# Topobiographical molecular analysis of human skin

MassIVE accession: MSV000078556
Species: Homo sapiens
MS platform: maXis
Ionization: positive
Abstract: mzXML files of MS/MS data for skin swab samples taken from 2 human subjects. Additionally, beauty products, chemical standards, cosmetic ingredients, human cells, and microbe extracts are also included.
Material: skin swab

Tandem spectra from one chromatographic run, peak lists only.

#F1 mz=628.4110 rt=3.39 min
133.083/39;199.074/21;313.163/100;335.180/29;393.211/32;525.300/25;619.867/38;620.364/48;622.351/31;622.846/40

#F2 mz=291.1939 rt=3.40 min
101.060/7;111.044/24;129.054/32;183.101/9;201.112/100;202.116/11;273.169/20;274.172/7

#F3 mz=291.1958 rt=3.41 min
101.059/7;111.044/17;112.045/5;129.054/23;130.058/4;183.103/8;201.112/100;202.116/16;273.169/26;274.174/7

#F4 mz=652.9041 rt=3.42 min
133.090/27;313.165/55;642.384/34;642.884/25;643.397/23;644.359/25;650.394/100;650.895/70;651.209/29;651.401/23

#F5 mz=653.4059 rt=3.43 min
133.083/37;305.158/26;313.163/100;349.179/25;365.136/42;365.194/34;642.393/32;650.396/78;650.899/49;651.396/24

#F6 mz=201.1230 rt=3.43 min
101.059/87;111.043/69;119.085/19;129.054/100;135.941/19;139.112/30;143.046/20;158.060/20;158.958/20;176.973/23

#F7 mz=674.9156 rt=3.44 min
177.111/25;181.048/29;437.237/23;663.896/41;664.393/24;666.374/43;666.878/36;672.406/100;672.916/62;673.407/69

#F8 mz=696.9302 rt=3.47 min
111.044/16;133.085/43;177.109/16;279.120/12;685.907/20;686.423/23;688.380/23;694.421/100;694.923/67;695.426/49

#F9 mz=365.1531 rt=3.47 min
110.975/84;121.070/75;122.067/88;164.076/78;177.104/69;191.065/81;243.096/100;278.145/78;346.229/75;363.176/94

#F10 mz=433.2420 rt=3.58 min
107.049/25;131.050/30;133.066/11;187.110/28;213.130/14;307.170/100;308.171/29;349.180/26;361.185/31;380.199/13

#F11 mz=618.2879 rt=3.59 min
91.055/63;98.098/61;115.043/68;124.046/66;130.083/61;135.080/100;157.095/63;451.217/63;594.752/66;603.381/82

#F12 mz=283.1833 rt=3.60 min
103.078/9;105.068/9;107.049/100;108.054/9;134.067/13;159.140/9;189.128/24;191.177/9;265.151/9;281.153/8

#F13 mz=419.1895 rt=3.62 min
115.056/18;117.071/22;167.070/32;190.063/16;205.086/100;217.087/57;235.094/40;265.107/23;383.147/19;401.165/19

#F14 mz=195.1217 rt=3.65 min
105.029/53;137.038/58;139.052/82;151.049/100;151.108/63;151.947/58;177.109/74;178.111/55;193.058/58;193.121/58

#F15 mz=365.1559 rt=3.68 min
174.106/76;182.033/85;201.109/71;203.109/79;212.118/82;223.103/91;301.142/76;314.173/68;331.199/100;347.218/71

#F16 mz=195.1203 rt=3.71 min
82.119/31;125.036/40;126.975/23;137.038/37;139.051/100;153.070/55;159.123/28;160.122/23;164.137/24;177.102/31

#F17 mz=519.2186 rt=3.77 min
144.084/82;179.086/70;283.127/91;287.018/76;480.475/76;481.997/82;489.472/79;500.301/73;507.504/100;516.504/73

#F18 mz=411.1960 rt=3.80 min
138.037/4;139.037/5;177.119/5;179.059/4;217.084/100;218.086/11;232.080/5;311.153/4;409.224/11;409.266/6

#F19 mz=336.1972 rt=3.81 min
105.032/100;171.920/62;257.188/62;258.990/64;262.222/62;290.174/100;291.179/85;297.066/90;321.332/62;334.174/64

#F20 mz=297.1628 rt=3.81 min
95.085/12;186.988/10;201.007/9;209.114/12;215.201/12;239.234/24;257.248/100;258.250/15;275.258/15;279.133/13

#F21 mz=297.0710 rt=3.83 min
137.128/17;158.977/9;179.179/9;182.132/9;187.170/11;239.237/18;257.246/100;258.248/10;275.258/25;295.187/12

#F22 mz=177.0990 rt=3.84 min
105.034/100;106.039/13;109.100/8;123.045/22;124.052/8;127.009/8;129.021/39;133.095/9;147.032/22;165.042/12

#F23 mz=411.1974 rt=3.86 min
217.084/100;217.142/3;218.086/20;219.089/4;223.079/8;231.122/3;305.053/3

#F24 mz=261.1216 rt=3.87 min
91.057/63;105.037/72;106.085/63;115.045/91;145.063/69;190.128/81;197.012/66;227.127/69;244.185/66;245.071/100

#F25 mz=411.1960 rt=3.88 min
215.097/3;217.084/100;218.085/21;223.078/5;231.140/6;232.092/3;235.095/4;287.052/3;379.272/4;409.253/4

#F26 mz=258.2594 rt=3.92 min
95.092/11;103.075/13;105.034/21;117.090/16;145.024/10;163.075/100;164.076/16;164.099/11;181.154/10;230.109/10

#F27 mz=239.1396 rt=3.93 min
91.054/5;95.089/5;105.034/53;123.049/4;163.075/100;164.079/17;223.127/3;237.111/10

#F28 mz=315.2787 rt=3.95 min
105.033/7;149.061/29;212.202/100;213.206/16;219.095/8;232.216/10;269.120/8;279.835/10;281.133/8;285.706/9

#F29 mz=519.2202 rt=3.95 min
95.048/66;143.084/77;210.147/66;261.108/100;283.084/71;357.117/74;376.107/71;405.321/71;462.337/66;499.335/94

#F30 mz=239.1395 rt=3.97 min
105.034/36;106.037/5;163.076/100;164.078/17

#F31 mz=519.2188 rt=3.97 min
180.085/36;237.086/34;261.112/48;266.057/36;268.153/39;283.147/60;431.962/42;462.271/51;463.268/100;481.288/37

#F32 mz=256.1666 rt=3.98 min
105.033/19;106.037/5;117.091/4;163.075/100;164.078/13

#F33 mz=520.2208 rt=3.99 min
133.061/69;137.058/100;177.112/69;201.158/67;340.758/86;373.186/69;377.087/69;463.267/72;481.288/72;500.094/72

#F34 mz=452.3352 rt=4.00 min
217.121/5;261.108/12;295.189/5;314.670/5;433.207/100;434.211/16;435.203/11;443.333/5;450.012/6;450.234/31

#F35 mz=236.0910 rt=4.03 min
105.033/34;117.090/7;123.044/4;163.076/100;234.077/4

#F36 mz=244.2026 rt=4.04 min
95.086/8;163.147/13;173.130/7;180.175/37;181.158/13;198.182/22;208.168/21;209.153/9;226.181/100;227.182/21

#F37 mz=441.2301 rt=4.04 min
141.966/71;145.105/58;233.168/66;250.083/76;276.079/58;286.095/68;291.223/58;361.115/63;425.309/100;439.213/92

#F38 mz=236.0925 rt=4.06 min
105.035/18;117.091/15;163.075/100

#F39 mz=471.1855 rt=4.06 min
210.149/66;229.073/39;235.048/39;261.111/100;261.215/36;277.139/59;297.174/37;418.129/41;438.841/42;469.192/41

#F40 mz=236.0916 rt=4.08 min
105.033/15;117.091/14;163.076/100

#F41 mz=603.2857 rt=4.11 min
261.111/38;262.111/16;365.136/100;366.134/34;366.225/10;367.148/10;367.185/10;409.072/11;545.297/11;600.775/10

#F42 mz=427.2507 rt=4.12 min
95.050/63;99.085/71;173.053/59;251.131/68;261.109/98;311.227/66;342.232/61;352.182/63;394.700/66;425.214/100

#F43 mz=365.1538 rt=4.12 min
133.088/82;161.062/82;173.131/68;215.140/79;268.273/71;278.121/79;303.732/100;314.212/79;348.138/79;363.185/75

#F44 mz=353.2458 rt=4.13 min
107.077/82;113.067/75;116.059/79;158.158/79;211.085/75;263.092/89;295.172/89;307.130/79;333.219/89;351.215/100

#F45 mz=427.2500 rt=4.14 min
121.068/66;175.107/69;252.137/63;269.081/66;320.068/71;326.247/77;328.146/71;404.181/77;425.216/71;425.245/100

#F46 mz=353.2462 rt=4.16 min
105.074/34;127.073/45;131.085/37;149.128/34;161.042/34;176.148/37;285.125/42;305.185/34;331.199/35;351.219/100

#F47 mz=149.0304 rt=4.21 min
105.032/100;121.030/59;130.975/56;135.073/68;147.047/65

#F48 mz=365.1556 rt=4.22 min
112.086/85;122.043/100;123.042/89;167.069/89;173.113/93;181.100/93;281.140/89;282.201/81;296.023/81;327.210/100

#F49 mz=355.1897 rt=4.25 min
103.058/59;157.088/68;171.102/59;175.115/71;267.138/68;299.158/65;301.180/100;323.145/71;353.159/65;353.231/82

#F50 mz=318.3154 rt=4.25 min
99.085/51;105.034/100;107.039/56;127.073/51;173.129/56;226.220/49;261.141/51;269.013/51;290.697/51;316.765/49

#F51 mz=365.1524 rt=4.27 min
115.073/77;128.077/70;149.022/67;166.992/80;209.114/77;214.094/83;217.124/80;245.106/100;293.215/73;363.212/70

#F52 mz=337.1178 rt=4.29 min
109.063/64;165.971/57;177.128/55;190.092/52;223.068/48;223.109/55;233.108/100;239.235/50;239.978/52;335.221/74

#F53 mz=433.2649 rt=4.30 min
171.101/16;189.113/12;227.127/78;228.129/14;245.138/60;246.141/17;397.223/29;398.221/20;415.231/100;416.237/19

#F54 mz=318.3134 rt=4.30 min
107.047/100;108.052/53;145.064/79;167.108/58;173.035/55;189.129/84;237.184/58;261.113/68;284.172/58;298.107/61

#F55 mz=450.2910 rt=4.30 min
107.087/11;189.109/11;227.129/69;245.072/11;245.140/37;272.156/11;397.223/49;398.226/16;415.232/100;416.234/19

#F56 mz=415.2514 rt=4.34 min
121.100/55;171.102/57;189.113/55;219.068/39;227.129/100;228.129/55;361.237/39;379.243/62;397.222/38;413.267/36

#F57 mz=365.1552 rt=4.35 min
125.062/71;142.103/82;211.131/68;235.094/71;237.104/73;276.711/68;300.197/76;308.144/73;362.323/88;363.205/100

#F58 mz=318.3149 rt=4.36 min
116.052/64;145.064/67;150.061/89;152.033/69;152.107/69;157.130/67;246.125/69;259.095/64;272.251/67;316.183/100

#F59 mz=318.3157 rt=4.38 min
105.035/91;145.086/95;181.057/91;236.126/95;237.098/100;243.118/95;243.142/95;246.087/95;262.067/100;303.226/100

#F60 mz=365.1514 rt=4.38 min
152.072/60;161.090/66;163.117/60;166.094/60;167.064/60;168.109/74;178.079/66;231.175/60;349.196/60;362.328/100

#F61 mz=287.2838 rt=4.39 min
107.089/7;167.141/7;173.150/7;177.163/7;193.116/7;205.194/9;226.215/100;227.220/8;233.202/6;285.279/14

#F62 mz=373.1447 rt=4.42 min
130.978/45;153.019/72;237.181/43;246.100/43;295.064/47;312.103/60;325.075/43;328.062/100;343.088/57;371.184/79

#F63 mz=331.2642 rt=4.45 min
113.097/33;149.059/100;183.139/23;185.118/45;211.130/21;277.216/56;293.211/29;294.211/16;295.226/67;296.232/32

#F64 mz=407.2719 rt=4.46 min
111.042/44;121.039/50;139.051/100;156.112/45;191.141/36;229.147/36;234.111/36;289.086/37;349.152/39;371.242/56

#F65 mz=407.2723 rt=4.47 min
131.085/55;139.051/100;141.112/53;195.072/51;200.133/49;370.725/49;371.245/51;376.709/51;387.274/57;399.224/49

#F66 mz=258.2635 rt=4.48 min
103.075/68;105.035/100;105.072/36;118.097/42;123.089/38;123.137/41;159.139/36;163.076/77;187.170/42;188.170/53

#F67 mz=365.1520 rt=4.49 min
111.080/82;119.077/86;135.122/79;148.085/86;155.981/75;193.020/82;197.065/89;261.192/79;264.134/86;360.254/100

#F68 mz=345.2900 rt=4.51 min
105.035/7;149.062/4;157.123/4;163.074/17;163.105/4;218.122/4;226.217/100;227.221/21;247.086/4;273.177/4

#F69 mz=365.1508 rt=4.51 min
109.063/71;132.097/68;150.098/68;173.129/75;231.832/68;240.077/71;254.102/71;259.105/68;262.193/68;331.280/100

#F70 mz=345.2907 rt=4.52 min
105.032/11;159.105/4;163.075/22;164.080/16;169.093/4;193.122/3;226.217/100;227.219/14;228.224/6;299.270/4

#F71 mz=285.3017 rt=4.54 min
97.066/6;113.055/6;121.101/7;131.981/7;137.135/6;139.114/15;215.196/9;240.232/100;241.237/18;245.115/6

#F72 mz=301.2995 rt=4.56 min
107.046/4;240.232/100;241.234/15

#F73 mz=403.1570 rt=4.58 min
259.060/44;280.034/45;281.053/62;287.053/56;298.079/44;313.079/45;330.074/56;343.042/100;365.290/44;385.268/53

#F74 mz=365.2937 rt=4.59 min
126.054/67;181.124/31;236.074/32;253.142/31;253.886/29;262.214/81;307.272/100;321.286/51;349.256/40;363.224/37

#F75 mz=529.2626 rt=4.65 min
95.050/85;156.115/96;275.115/81;340.036/92;399.232/81;447.233/92;479.291/81;486.157/88;489.512/81;527.272/100

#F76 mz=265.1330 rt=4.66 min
111.046/42;147.031/33;185.006/29;202.070/22;203.023/52;213.054/25;221.031/22;229.090/100;257.069/35;258.070/26

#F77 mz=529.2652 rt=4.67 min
99.045/47;113.098/45;129.056/49;256.159/47;309.192/49;347.167/45;368.145/57;477.322/100;520.488/47;527.296/73

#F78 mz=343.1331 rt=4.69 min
105.034/54;153.017/69;163.075/100;193.014/58;240.235/85;251.071/37;257.080/43;282.090/40;284.073/75;328.104/39

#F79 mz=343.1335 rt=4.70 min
105.032/32;133.068/18;135.041/26;153.018/23;163.076/100;181.012/26;238.068/22;240.233/60;313.072/23;328.094/24

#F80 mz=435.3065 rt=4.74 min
121.036/100;131.037/51;139.051/51;249.128/95;251.103/51;283.174/51;299.199/51;303.146/59;399.232/51;433.252/90

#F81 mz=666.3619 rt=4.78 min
111.045/12;113.059/10;127.076/10;155.070/66;156.073/14;217.109/17;345.130/26;649.306/100;650.313/27;651.316/13

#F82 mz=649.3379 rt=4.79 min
101.066/13;111.045/20;127.077/27;155.070/100;156.079/14;173.079/14;217.106/41;261.109/14;337.101/18;605.283/21

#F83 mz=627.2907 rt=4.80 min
124.083/92;133.088/92;267.167/100;272.256/92;344.138/92;355.219/92;565.368/96;611.317/96;622.045/100;625.325/96

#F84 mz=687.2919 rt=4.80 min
135.087/87;199.015/93;216.124/87;227.055/77;249.131/100;530.272/83;576.250/77;666.729/77;676.886/90;685.347/97

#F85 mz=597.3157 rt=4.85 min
144.091/70;226.139/73;229.091/81;267.161/84;272.162/73;288.283/92;304.175/70;393.212/73;545.395/73;595.299/100

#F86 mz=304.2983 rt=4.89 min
94.079/16;133.100/16;152.114/16;191.039/16;256.278/16;268.265/79;269.261/16;271.169/17;286.274/100;287.276/35

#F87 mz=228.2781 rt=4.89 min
105.037/71;123.875/66;133.105/63;141.072/69;149.058/100;169.121/60;186.960/66;192.063/63;211.074/60;212.233/60

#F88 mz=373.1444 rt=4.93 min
183.028/100;211.022/45;271.062/48;283.057/32;299.055/34;300.068/35;328.062/38;338.273/45;343.081/53;358.103/94

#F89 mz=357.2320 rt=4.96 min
121.039/15;133.101/14;139.051/25;163.075/100;203.140/10;207.106/10;219.176/42;304.127/10;325.056/10;355.277/13

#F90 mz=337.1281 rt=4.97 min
123.047/49;153.018/45;167.139/40;179.009/43;197.015/49;221.967/43;290.061/43;325.157/45;335.127/47;335.220/100

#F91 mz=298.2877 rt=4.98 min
163.077/26;183.072/8;239.158/13;250.253/14;257.246/67;258.249/16;275.256/20;280.263/100;281.268/26;296.170/8

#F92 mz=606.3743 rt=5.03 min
227.128/32;383.207/40;397.226/21;401.217/55;402.223/33;415.233/52;416.239/20;553.298/45;554.301/26;571.311/100

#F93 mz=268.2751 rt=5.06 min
95.056/40;111.113/32;125.062/37;149.135/34;155.071/32;203.103/37;209.098/38;238.251/100;250.251/49;251.254/45

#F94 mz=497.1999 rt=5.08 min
109.100/82;156.095/100;187.113/89;195.080/89;211.097/82;213.132/93;253.164/96;275.069/89;338.257/82;381.078/85

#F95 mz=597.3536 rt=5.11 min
119.085/38;123.080/43;133.088/39;135.084/38;234.144/38;247.105/48;319.158/46;362.173/38;555.357/38;595.344/100

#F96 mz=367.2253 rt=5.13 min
145.021/8;146.994/7;155.043/7;159.989/9;195.102/8;213.106/8;225.109/8;263.859/8;364.777/8;365.136/100

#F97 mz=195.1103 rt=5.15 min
105.034/28;106.035/14;121.028/10;123.079/20;149.058/12;167.071/100;168.073/15;169.078/10;172.987/8;179.078/8

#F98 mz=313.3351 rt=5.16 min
105.033/40;106.084/42;109.103/26;123.117/55;149.060/100;193.081/33;228.132/27;268.264/74;277.216/24;295.225/72

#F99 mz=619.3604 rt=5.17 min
101.062/17;111.043/35;201.112/61;273.167/34;291.181/15;401.218/100;473.274/22;601.320/81;602.329/29;617.371/20

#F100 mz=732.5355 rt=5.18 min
132.097/6;264.266/8;282.280/11;316.319/42;317.324/7;318.298/100;319.305/29;321.156/6;345.192/7;437.193/14

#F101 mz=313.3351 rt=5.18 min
105.033/72;106.085/29;147.126/18;149.059/100;154.131/20;190.141/16;243.059/18;266.206/16;268.264/25;294.277/28

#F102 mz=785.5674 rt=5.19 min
211.207/4;268.263/100;269.266/32;270.276/4;371.327/70;372.328/12;373.333/5

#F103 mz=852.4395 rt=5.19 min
303.121/3;416.206/4;434.181/3;437.194/100;438.199/21;439.199/12;441.179/3;453.171/4;807.993/4

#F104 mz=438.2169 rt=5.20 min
195.141/78;215.125/72;229.073/78;302.110/78;372.342/81;401.224/87;417.267/100;418.495/75;421.277/75;435.265/75

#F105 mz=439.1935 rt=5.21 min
113.132/5;171.141/5;178.013/7;251.156/5;277.213/6;308.183/6;333.197/6;338.302/5;437.190/100;437.519/5

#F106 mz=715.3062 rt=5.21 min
117.033/19;118.039/9;137.059/23;138.062/11;145.029/27;177.054/100;178.057/11;247.059/19;326.157/10;327.161/13

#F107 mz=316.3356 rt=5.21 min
105.033/22;105.074/15;121.100/17;135.082/14;145.129/17;149.059/100;177.165/17;199.094/17;199.143/14;279.240/23

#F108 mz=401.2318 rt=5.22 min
101.059/21;109.063/18;111.044/36;183.101/42;201.111/100;255.160/45;273.169/45;356.092/14;399.216/16;399.315/15

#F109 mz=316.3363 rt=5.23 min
93.073/30;105.035/23;106.087/41;127.147/25;147.078/25;149.059/100;183.145/25;218.127/25;257.191/24;314.367/26

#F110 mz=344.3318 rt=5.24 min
105.033/16;163.074/37;164.078/8;278.284/22;290.285/8;308.294/100;309.299/19;326.304/12;342.335/8;342.371/7

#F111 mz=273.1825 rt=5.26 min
101.059/25;111.044/100;121.063/16;129.055/75;147.065/15;155.107/18;183.104/13;201.111/75;226.214/13;257.248/27

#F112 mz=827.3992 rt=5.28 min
105.033/9;177.093/17;395.203/23;412.232/9;416.213/8;417.187/24;431.235/8;433.163/100;434.163/30;435.152/17

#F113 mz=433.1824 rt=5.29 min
119.082/46;129.053/44;155.069/42;173.081/100;208.100/82;217.109/71;218.105/43;261.135/35;316.158/85;431.180/30

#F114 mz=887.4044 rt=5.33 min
103.060/77;125.057/93;125.100/83;136.126/83;218.108/77;282.277/93;300.297/100;304.144/93;791.674/93;866.391/80

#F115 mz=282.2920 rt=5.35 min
91.053/24;103.076/26;173.014/22;203.137/22;233.208/22;245.180/30;252.268/100;253.275/27;264.269/48;265.250/48

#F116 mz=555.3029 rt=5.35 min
91.055/76;129.019/65;135.080/62;213.118/65;258.078/81;283.227/59;529.000/62;539.357/100;543.892/70;546.245/62

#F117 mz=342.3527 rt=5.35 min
105.036/17;115.078/15;141.096/18;163.074/100;187.102/15;240.916/16;243.093/16;304.012/15;325.208/19;340.346/27

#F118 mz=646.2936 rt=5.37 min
105.033/14;149.059/71;150.062/10;315.122/29;316.126/9;332.150/6;337.105/100
